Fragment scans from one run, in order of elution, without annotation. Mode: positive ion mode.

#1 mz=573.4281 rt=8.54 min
573.432 [100]
177.086 [21]
158.105 [20]
243.968 [16]
200.953 [15]
216.916 [15]
505.335 [15]
570.337 [15]
158.965 [14]
489.375 [14]

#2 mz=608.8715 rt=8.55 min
200.949 [100]
336.918 [30]
250.140 [23]
226.942 [20]
327.223 [20]
311.929 [18]
324.198 [18]
606.389 [17]
121.100 [17]
161.874 [16]

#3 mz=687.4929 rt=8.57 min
179.129 [100]
163.107 [94]
404.923 [93]
288.919 [86]
469.298 [83]
226.950 [75]
329.210 [75]
149.070 [74]
403.322 [72]
402.148 [71]

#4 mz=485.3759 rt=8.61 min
485.379 [100]
129.983 [14]
365.164 [12]
162.939 [12]
226.948 [11]
227.176 [11]
183.152 [11]
353.226 [10]
262.921 [10]
483.274 [10]

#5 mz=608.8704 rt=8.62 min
200.951 [100]
336.926 [20]
385.231 [19]
301.234 [18]
510.889 [15]
466.349 [15]
226.953 [15]
606.399 [14]
255.137 [13]
565.353 [13]

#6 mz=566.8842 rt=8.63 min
226.949 [100]
294.938 [31]
362.926 [18]
227.963 [12]
497.266 [12]
222.153 [11]
473.914 [11]
315.253 [10]
426.299 [10]
301.135 [10]

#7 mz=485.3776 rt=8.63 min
485.384 [100]
365.899 [13]
483.293 [13]
445.280 [12]
230.945 [10]
429.229 [10]
445.234 [10]
377.254 [9]
200.950 [9]
232.942 [9]

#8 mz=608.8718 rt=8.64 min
200.953 [100]
336.924 [41]
385.238 [35]
249.156 [21]
279.231 [17]
250.181 [17]
268.935 [17]
569.820 [17]
129.987 [17]
249.102 [17]

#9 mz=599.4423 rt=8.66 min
165.091 [100]
424.916 [98]
264.014 [90]
256.084 [88]
385.243 [88]
355.198 [87]
200.942 [85]
211.146 [85]
263.135 [85]
119.086 [84]

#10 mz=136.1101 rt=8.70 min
121.088 [100]
106.067 [55]
120.081 [27]
136.111 [21]
119.941 [17]
107.069 [16]
122.090 [15]
103.055 [14]
91.062 [13]
94.079 [13]

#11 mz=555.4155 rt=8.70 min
226.956 [100]
389.173 [100]
489.289 [100]
200.945 [87]
345.905 [82]
305.158 [80]
309.355 [80]
216.923 [79]
194.082 [77]
269.154 [77]

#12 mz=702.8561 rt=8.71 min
226.951 [100]
362.924 [39]
659.283 [25]
677.286 [22]
660.305 [20]
200.950 [19]
294.943 [18]
699.603 [17]
637.263 [14]
661.290 [14]

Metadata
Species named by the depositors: Scleractinia
MS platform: maXis
Preparation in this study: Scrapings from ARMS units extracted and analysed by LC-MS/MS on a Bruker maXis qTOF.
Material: ARMS unit scrapings
Setting: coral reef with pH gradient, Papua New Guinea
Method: maXis qTOF LC-MS
Study: Papua New Guinea pH gradient ARMS
Keywords: marine, coral, ARMS
